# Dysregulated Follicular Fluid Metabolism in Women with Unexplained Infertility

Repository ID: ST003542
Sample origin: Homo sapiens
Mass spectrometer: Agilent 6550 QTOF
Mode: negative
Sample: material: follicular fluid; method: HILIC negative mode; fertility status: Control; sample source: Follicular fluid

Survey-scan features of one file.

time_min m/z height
12.73 322.9897 7.6e2
12.73 310.6737 5.9e2
12.73 361.0118 5.3e2
12.76 300.6825 1.2e3
12.76 282.9953 1.2e3
12.76 282.0398 1.1e3
12.76 244.9840 9.6e2
12.76 351.0011 9.2e2
12.76 283.2634 6.8e2
12.76 157.8621 5.4e2
12.80 197.0042 1.2e3
12.80 413.1988 1.1e3
12.80 256.7335 1.0e3
12.80 286.9983 9.9e2
12.80 281.0013 9.1e2
12.80 282.0366 8.5e2
12.80 261.0021 8.4e2
12.80 321.0180 8.2e2
12.80 229.0094 7.6e2
12.80 539.2495 7.0e2
12.80 285.0378 6.9e2
12.80 334.9936 6.9e2
12.80 383.0122 6.8e2
12.80 264.7252 6.7e2
12.80 278.9976 6.5e2
12.80 411.0142 6.0e2
12.80 269.0767 5.6e2
12.80 347.1014 5.5e2
12.80 211.0186 5.4e2
12.80 364.9986 5.3e2
12.87 177.0389 1.3e3
12.87 309.2056 1.2e3
12.87 235.0960 1.1e3
12.87 135.0061 1.0e3
12.87 116.9268 9.3e2
12.87 226.9955 9.2e2
12.87 153.0184 9.0e2
12.87 154.9939 8.0e2
12.87 137.0243 7.7e2
12.87 304.9971 7.4e2
12.87 327.0046 7.2e2
12.87 283.1341 6.6e2
12.87 539.2440 6.3e2
12.87 118.0303 6.2e2
12.87 453.3206 5.6e2
12.87 323.2231 5.5e2
12.87 523.2987 4.9e2
12.87 341.0025 4.8e2
12.93 206.7880 1.2e3
12.93 313.2361 1.1e3
12.93 252.9240 1.1e3
12.93 481.3508 9.5e2
12.93 369.0024 9.0e2
12.93 245.0886 8.9e2
12.93 176.0118 8.1e2
12.93 325.2381 7.4e2
12.93 371.0422 7.2e2
12.93 210.9959 6.7e2
12.93 272.9806 6.1e2
12.93 293.0271 5.8e2
12.93 300.0040 5.8e2
12.93 233.9996 4.0e2
12.98 345.0822 1.1e3
12.98 159.0290 6.9e2
12.98 217.0301 6.2e2
12.98 335.2219 4.5e2
12.98 277.0505 3.7e2
13.05 156.0290 8.2e2
13.05 101.0233 4.7e2
13.05 419.0772 4.6e2
13.05 234.0421 3.7e2
13.09 541.2630 1.0e3
13.09 285.2057 9.6e2
13.09 465.3576 6.4e2
13.09 138.9145 4.9e2
13.09 439.3365 3.9e2
13.13 271.2255 6.4e2
13.13 346.0005 6.4e2
13.13 256.9086 5.1e2
13.13 238.0505 3.8e2
13.13 455.0705 3.7e2
13.13 436.0845 3.0e2
13.14 184.8204 1.0e3
13.14 237.9016 9.9e2
13.14 299.1512 9.4e2
13.14 337.2360 7.7e2
13.14 393.2756 6.9e2
13.14 300.0089 6.9e2
13.14 360.8746 6.1e2
13.14 331.0599 5.8e2
13.14 462.1770 5.7e2
13.14 331.0034 5.2e2
13.14 203.0551 4.4e2
13.14 409.1989 3.9e2
13.20 292.0302 8.0e2
13.20 292.9849 6.7e2
13.24 200.8746 7.5e2
13.24 483.1468 5.8e2
13.24 192.9586 4.7e2
13.26 325.2352 7.1e2
13.26 190.9543 6.0e2
13.26 371.1730 5.0e2
13.26 497.2800 4.6e2
13.26 149.0090 4.0e2
13.26 407.2803 3.9e2
13.30 163.0043 1.1e3
13.30 127.0035 7.3e2
13.30 125.9444 6.8e2
13.30 172.9894 6.3e2
13.30 255.9133 5.2e2
13.30 161.0455 4.2e2
13.31 140.8713 1.2e3
13.31 467.1451 1.0e3
13.31 252.9211 8.9e2
13.31 123.9476 7.4e2
13.31 369.0078 7.2e2
13.31 274.8856 5.6e2
13.31 244.9844 5.6e2
13.31 374.0824 5.1e2
13.31 210.9311 4.0e2
13.31 258.0590 3.8e2
13.36 145.0146 6.1e2
13.36 132.0318 5.9e2
13.36 306.0748 5.5e2
13.36 345.9938 5.3e2
13.36 394.8447 5.3e2
13.36 137.8892 4.8e2
13.36 389.0755 4.8e2
13.36 202.9327 4.7e2
13.36 363.2483 4.6e2
13.43 113.0228 1.1e3
13.43 178.9401 7.4e2
13.43 190.9595 7.0e2
13.43 263.0153 6.6e2
13.43 196.9990 6.3e2
13.43 435.3102 5.9e2
13.43 337.0397 5.2e2
13.43 358.9840 4.7e2
13.43 181.0131 4.5e2
13.43 483.3650 4.4e2
13.43 367.0041 4.0e2
13.43 429.1921 4.0e2
13.43 334.0696 3.6e2
13.45 370.1763 1.0e3
13.45 255.0079 9.8e2
13.45 325.0184 8.0e2
13.45 262.8977 7.7e2
13.45 161.0257 7.2e2
13.45 161.8420 5.1e2
13.45 407.2747 3.2e2
13.49 176.0433 9.5e2
13.49 180.9883 6.5e2
13.49 229.0054 5.8e2
13.49 261.0008 5.1e2
13.49 274.8823 4.7e2
13.49 349.0026 4.5e2
13.49 541.2599 4.3e2
13.50 237.8983 9.6e2
13.50 308.0931 7.5e2
13.50 327.1832 4.7e2
13.50 340.8757 4.6e2
13.50 269.0000 4.2e2
13.50 297.8682 3.9e2
13.50 371.1670 2.9e2
13.52 523.1731 8.7e2
13.52 610.0588 5.2e2
13.52 234.9974 5.1e2
13.52 224.9972 5.0e2
13.52 256.8749 4.2e2
13.52 451.0233 3.6e2
13.56 331.0635 7.9e2
13.56 193.9791 7.5e2
13.56 268.1220 7.0e2
13.56 292.0255 6.7e2
13.56 222.9840 6.0e2
13.56 439.3338 5.7e2
13.56 122.0263 4.9e2
13.56 188.9977 4.5e2
13.56 374.8459 4.4e2
13.63 250.9934 7.7e2
13.63 644.2449 7.7e2
13.63 382.0993 6.5e2
13.63 327.0191 6.0e2
13.63 240.0544 4.8e2
13.63 481.2849 4.7e2
13.63 391.0837 4.5e2
13.63 633.0800 3.8e2
13.63 701.1121 3.5e2
13.63 175.8269 3.2e2
13.64 202.9919 7.8e2
13.64 257.0042 7.5e2
13.64 611.1432 6.5e2
13.64 195.0437 5.6e2
13.64 242.9883 5.2e2
13.64 294.8794 4.9e2
13.64 170.0198 4.2e2
13.64 466.3628 4.2e2
13.64 336.8574 4.0e2
13.68 309.1721 1.1e3
13.68 362.0496 7.4e2
